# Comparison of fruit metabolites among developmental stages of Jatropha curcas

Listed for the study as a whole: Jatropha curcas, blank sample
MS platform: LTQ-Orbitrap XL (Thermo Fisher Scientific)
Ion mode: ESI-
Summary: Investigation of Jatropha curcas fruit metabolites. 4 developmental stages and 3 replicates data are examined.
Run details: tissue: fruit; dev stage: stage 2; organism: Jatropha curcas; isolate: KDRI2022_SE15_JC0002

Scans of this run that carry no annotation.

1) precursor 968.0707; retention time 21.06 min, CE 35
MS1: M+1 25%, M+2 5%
mz,intensity
301.081,44
301.984,17
615.259,5
633.018,8
635.057,5
904.858,7
905.822,5
916.842,4
930.823,5
931.736,3
934.853,100
935.969,33
948.913,21
949.697,25

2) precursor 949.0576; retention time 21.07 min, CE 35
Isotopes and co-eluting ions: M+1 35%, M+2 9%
mz,intensity
299.005,6
884.925,5
902.870,10
912.234,5
912.849,61
930.722,100

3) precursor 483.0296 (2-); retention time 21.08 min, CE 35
mz,intensity
271.257,3
331.035,5
447.093,100
451.025,17
452.112,5
465.018,15
473.907,18
635.091,4

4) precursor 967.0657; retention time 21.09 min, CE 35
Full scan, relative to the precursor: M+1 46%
mz,intensity
301.041,37
302.160,8
303.091,5
444.880,6
463.251,4
632.919,5
932.848,3
934.098,59
935.016,100
948.666,10

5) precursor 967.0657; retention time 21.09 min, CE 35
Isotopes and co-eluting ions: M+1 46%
mz,intensity
301.100,38
302.081,6
444.652,3
615.002,4
633.053,6
904.730,4
934.804,100
935.969,36
948.946,15
949.721,16

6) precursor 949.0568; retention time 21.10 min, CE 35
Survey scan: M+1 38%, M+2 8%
mz,intensity
299.040,8
884.839,5
902.947,11
912.814,63
930.734,100

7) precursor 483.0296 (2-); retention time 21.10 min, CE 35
mz,intensity
271.251,5
331.088,4
439.095,3
447.072,100
450.990,18
452.006,12
456.219,5
461.139,7
464.374,3
465.030,28
473.983,27

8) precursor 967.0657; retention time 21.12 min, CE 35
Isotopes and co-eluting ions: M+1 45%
mz,intensity
301.061,18
302.044,5
933.075,4
934.098,29
934.862,100
948.892,7

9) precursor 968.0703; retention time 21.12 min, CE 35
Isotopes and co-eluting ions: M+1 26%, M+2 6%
mz,intensity
301.022,13
302.095,6
633.037,4
933.089,3
934.828,100
935.925,27
948.802,6
949.629,4
950.233,4

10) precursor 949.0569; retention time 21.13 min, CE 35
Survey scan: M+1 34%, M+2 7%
mz,intensity
299.065,8
902.739,9
912.763,69
930.755,100

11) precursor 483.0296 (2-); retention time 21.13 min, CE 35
mz,intensity
271.110,6
331.042,5
439.082,8
447.127,100
450.960,19
452.132,12
461.011,8
465.004,38
473.923,34
635.157,3
726.499,4

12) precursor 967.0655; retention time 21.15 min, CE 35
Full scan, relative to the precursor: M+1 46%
mz,intensity
301.012,12
301.991,5
303.138,4
463.075,4
614.270,3
934.169,18
934.993,100
948.822,8

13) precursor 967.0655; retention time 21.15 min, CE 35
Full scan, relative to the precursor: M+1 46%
mz,intensity
301.019,16
301.973,6
303.077,3
615.007,4
632.957,4
905.844,4
934.320,30
934.935,100
935.894,34
948.790,6
949.855,11

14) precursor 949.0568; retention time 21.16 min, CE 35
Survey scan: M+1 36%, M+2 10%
mz,intensity
299.041,9
600.978,5
884.675,4
902.869,10
912.729,79
930.164,4
930.812,100

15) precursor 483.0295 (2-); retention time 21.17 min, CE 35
mz,intensity
169.013,4
192.761,4
270.535,5
271.158,5
331.146,11
369.358,3
438.245,3
439.407,10
446.607,9
447.223,100
451.091,19
451.975,27
461.045,8
465.034,63
469.009,11
473.385,8
474.031,36
496.915,5
635.065,12

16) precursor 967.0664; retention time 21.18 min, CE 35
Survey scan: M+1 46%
mz,intensity
300.925,21
301.987,8
303.051,3
614.919,5
633.214,4
635.041,3
904.995,5
917.047,7
934.307,46
935.065,100
948.732,15

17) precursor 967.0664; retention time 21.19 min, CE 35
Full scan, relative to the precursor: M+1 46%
mz,intensity
301.033,13
302.024,8
632.882,4
906.106,4
916.763,3
934.812,100
935.868,27
948.787,16
949.719,21

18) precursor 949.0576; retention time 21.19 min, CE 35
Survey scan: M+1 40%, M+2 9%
mz,intensity
298.956,7
884.752,3
902.819,7
912.169,7
912.793,59
930.685,100

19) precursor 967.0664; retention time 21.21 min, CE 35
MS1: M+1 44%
mz,intensity
300.860,6
302.081,5
632.932,9
922.885,3
934.789,100
948.815,20

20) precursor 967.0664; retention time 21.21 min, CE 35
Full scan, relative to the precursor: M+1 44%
mz,intensity
301.061,22
302.074,6
303.109,13
615.623,5
633.060,10
634.218,5
635.251,4
636.039,3
800.453,3
905.886,10
906.628,6
934.292,26
934.953,100
935.918,36
948.814,18
949.787,36

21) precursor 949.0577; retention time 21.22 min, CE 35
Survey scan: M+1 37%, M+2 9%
mz,intensity
299.074,8
884.839,4
902.794,11
912.842,67
930.863,100

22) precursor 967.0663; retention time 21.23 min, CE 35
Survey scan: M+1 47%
mz,intensity
301.048,14
302.105,8
435.287,3
451.117,3
513.259,3
764.688,5
814.856,4
905.114,5
922.977,6
931.013,5
932.882,4
934.813,100
948.699,18

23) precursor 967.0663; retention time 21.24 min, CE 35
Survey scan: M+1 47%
mz,intensity
301.062,18
302.105,7
316.980,4
436.229,3
463.154,5
614.142,8
615.953,3
632.961,20
634.181,5
800.073,4
861.887,3
879.244,3
882.485,5
898.559,3
904.647,12
905.929,29
917.898,3
922.791,17
924.027,10
931.180,4
933.028,4
934.866,100
935.834,54
948.969,77
949.796,75

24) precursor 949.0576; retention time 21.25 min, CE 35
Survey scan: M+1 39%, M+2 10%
mz,intensity
298.996,7
601.000,3
884.909,4
902.788,6
912.724,78
930.713,100

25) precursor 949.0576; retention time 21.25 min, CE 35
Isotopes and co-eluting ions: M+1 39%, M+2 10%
mz,intensity
299.074,6
886.007,4
903.853,8
913.208,21
913.926,62
930.961,20
931.851,100

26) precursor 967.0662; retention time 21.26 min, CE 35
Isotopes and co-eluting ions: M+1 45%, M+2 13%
mz,intensity
273.129,4
300.959,7
446.091,4
588.382,3
656.898,4
666.927,3
780.722,4
782.947,7
814.893,3
886.677,15
904.838,23
922.729,4
933.725,9
934.948,100
937.604,4
944.504,10
948.946,54

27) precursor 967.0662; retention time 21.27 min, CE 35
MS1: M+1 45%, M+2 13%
mz,intensity
302.141,8
420.698,5
544.813,5
600.917,4
605.082,4
609.179,5
632.961,8
634.289,10
635.122,7
642.746,4
710.270,4
816.240,5
821.102,6
887.338,15
888.084,7
904.826,11
906.001,25
911.149,5
917.649,5
920.653,8
923.007,8
923.991,21
932.865,12
934.920,100
935.949,32
936.715,4
948.915,56
949.838,55

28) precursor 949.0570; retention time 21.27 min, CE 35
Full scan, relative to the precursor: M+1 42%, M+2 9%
mz,intensity
298.986,8
903.023,7
912.856,70
930.711,100

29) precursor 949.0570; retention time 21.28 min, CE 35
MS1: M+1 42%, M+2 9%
mz,intensity
299.001,7
885.877,6
903.766,9
913.160,16
913.862,69
931.091,24
931.804,100

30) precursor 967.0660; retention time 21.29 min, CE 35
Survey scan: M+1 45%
mz,intensity
289.084,5
301.231,17
302.048,5
316.962,3
571.166,6
601.120,5
614.971,6
633.117,8
642.810,10
697.066,4
737.055,3
899.013,4
904.970,15
905.854,4
910.816,3
916.678,6
922.886,36
934.685,100
948.597,22
949.690,3

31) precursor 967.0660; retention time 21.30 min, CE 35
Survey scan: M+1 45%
mz,intensity
301.071,22
302.075,7
347.097,5
447.180,4
631.180,6
642.924,4
688.553,5
735.134,3
747.273,4
815.289,4
816.239,6
888.012,24
904.237,14
905.077,19
905.919,58
923.381,8
924.078,5
930.685,5
932.242,15
935.027,89
935.975,24
948.208,8
948.994,68
949.907,100
958.562,6

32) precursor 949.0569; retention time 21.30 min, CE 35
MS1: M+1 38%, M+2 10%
mz,intensity
298.922,11
902.796,7
912.747,61
930.107,5
930.830,100

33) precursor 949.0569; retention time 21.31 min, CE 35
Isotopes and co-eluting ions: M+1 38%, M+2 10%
mz,intensity
299.040,8
300.042,4
886.039,5
903.880,10
913.167,18
913.880,82
931.269,49
931.963,100

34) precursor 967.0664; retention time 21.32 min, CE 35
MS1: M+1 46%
mz,intensity
300.988,19
446.949,7
462.130,12
488.026,5
497.662,5
569.394,4
619.261,7
643.044,12
648.985,4
669.870,13
686.674,14
687.925,5
711.306,8
798.071,19
808.355,7
890.792,13
899.036,7
902.874,9
904.914,23
916.882,14
922.561,6
923.177,8
930.753,5
933.033,4
934.912,100
935.678,7
938.805,7
948.743,70

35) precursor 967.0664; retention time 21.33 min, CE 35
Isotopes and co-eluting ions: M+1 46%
mz,intensity
301.866,4
451.117,5
559.165,3
586.481,3
614.002,4
816.371,3
861.011,4
887.819,7
894.789,3
898.942,4
904.946,10
905.702,23
906.305,10
923.979,4
934.760,27
935.934,14
936.678,7
945.110,7
948.618,72
949.799,100

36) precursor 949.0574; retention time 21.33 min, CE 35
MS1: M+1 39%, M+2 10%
mz,intensity
299.101,8
902.705,8
912.099,4
912.878,68
930.719,100

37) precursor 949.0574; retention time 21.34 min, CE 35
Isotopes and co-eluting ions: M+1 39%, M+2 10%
mz,intensity
299.018,8
300.111,4
885.945,4
903.946,7
913.269,24
913.901,54
930.881,20
931.888,100

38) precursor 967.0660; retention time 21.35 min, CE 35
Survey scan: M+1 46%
mz,intensity
300.986,12
487.428,4
548.598,8
561.121,3
631.480,4
642.409,5
669.640,3
798.982,8
815.081,13
873.141,4
876.726,13
890.806,5
905.076,10
912.592,6
923.021,4
934.972,100
936.384,9
943.123,4
948.805,63
952.433,5

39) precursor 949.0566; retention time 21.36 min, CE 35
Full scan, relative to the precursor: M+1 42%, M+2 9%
mz,intensity
299.012,11
601.000,5
884.741,3
902.824,7
912.767,73
930.721,100

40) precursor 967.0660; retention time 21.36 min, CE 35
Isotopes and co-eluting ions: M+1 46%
mz,intensity
300.967,4
303.074,5
569.237,4
607.593,3
629.201,4
634.266,5
644.412,3
861.895,9
877.695,11
904.138,4
904.857,5
905.844,19
922.461,4
931.103,5
931.707,5
935.019,42
935.968,19
948.655,42
949.780,100
951.815,10

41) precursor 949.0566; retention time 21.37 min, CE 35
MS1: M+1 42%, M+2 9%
mz,intensity
299.088,8
300.029,4
885.952,4
903.322,3
903.961,8
913.100,16
913.831,68
930.922,21
931.830,100

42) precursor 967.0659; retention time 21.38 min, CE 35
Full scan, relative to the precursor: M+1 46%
mz,intensity
299.698,6
301.214,17
350.141,10
374.092,22
521.280,5
544.799,6
634.809,12
642.879,23
686.959,5
727.189,4
735.164,5
767.174,11
876.994,8
882.253,8
894.720,7
904.519,37
905.774,6
916.904,9
923.069,5
929.816,14
932.345,6
934.872,64
935.538,6
938.829,13
948.737,100

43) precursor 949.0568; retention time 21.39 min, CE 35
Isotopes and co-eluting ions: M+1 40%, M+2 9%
mz,intensity
299.011,9
902.775,12
912.763,77
930.692,100

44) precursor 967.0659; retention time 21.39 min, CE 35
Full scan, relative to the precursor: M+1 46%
mz,intensity
528.104,4
613.127,3
643.127,11
643.929,4
798.906,4
799.975,5
905.482,36
906.117,11
923.049,4
934.828,26
935.782,9
940.103,4
948.814,39
949.827,100

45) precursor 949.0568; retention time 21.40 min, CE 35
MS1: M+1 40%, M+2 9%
mz,intensity
299.074,8
885.868,4
903.055,3
903.896,7
912.970,23
913.824,67
930.887,33
931.874,100

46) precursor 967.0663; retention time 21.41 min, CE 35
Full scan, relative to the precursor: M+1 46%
mz,intensity
284.128,6
301.174,26
301.985,18
347.102,41
463.083,13
473.297,7
499.241,10
601.137,6
614.242,5
616.164,7
625.169,6
643.095,21
687.773,32
824.877,7
846.955,9
870.040,14
876.802,7
886.686,11
889.518,6
903.946,12
904.973,37
906.804,9
913.049,10
932.783,9
934.823,89
937.249,7
948.619,100
949.365,9

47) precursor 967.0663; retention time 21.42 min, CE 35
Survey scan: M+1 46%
mz,intensity
399.328,5
588.676,6
617.333,4
642.969,4
709.025,6
761.934,4
798.398,4
888.011,4
890.709,7
905.788,43
924.075,3
930.473,4
931.782,6
934.841,31
935.904,8
948.558,82
949.605,100

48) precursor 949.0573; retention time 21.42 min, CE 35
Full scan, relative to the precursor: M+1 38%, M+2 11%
mz,intensity
299.060,8
601.156,4
885.045,4
902.868,6
912.888,66
930.743,100

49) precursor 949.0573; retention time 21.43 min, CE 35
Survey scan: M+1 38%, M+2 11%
mz,intensity
299.055,11
300.051,5
886.011,5
903.944,9
913.154,29
913.952,84
931.242,57
931.871,100

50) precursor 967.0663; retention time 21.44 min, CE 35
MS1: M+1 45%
mz,intensity
364.979,3
416.792,7
463.183,4
614.958,6
632.918,4
642.909,15
776.895,5
815.129,5
840.956,4
860.866,16
905.086,25
922.954,5
930.554,3
934.910,43
943.076,13
948.788,100

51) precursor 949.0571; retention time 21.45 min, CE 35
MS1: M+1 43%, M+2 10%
mz,intensity
299.115,9
601.049,5
884.819,4
894.893,3
902.835,9
912.240,9
912.841,69
930.221,10
930.850,100
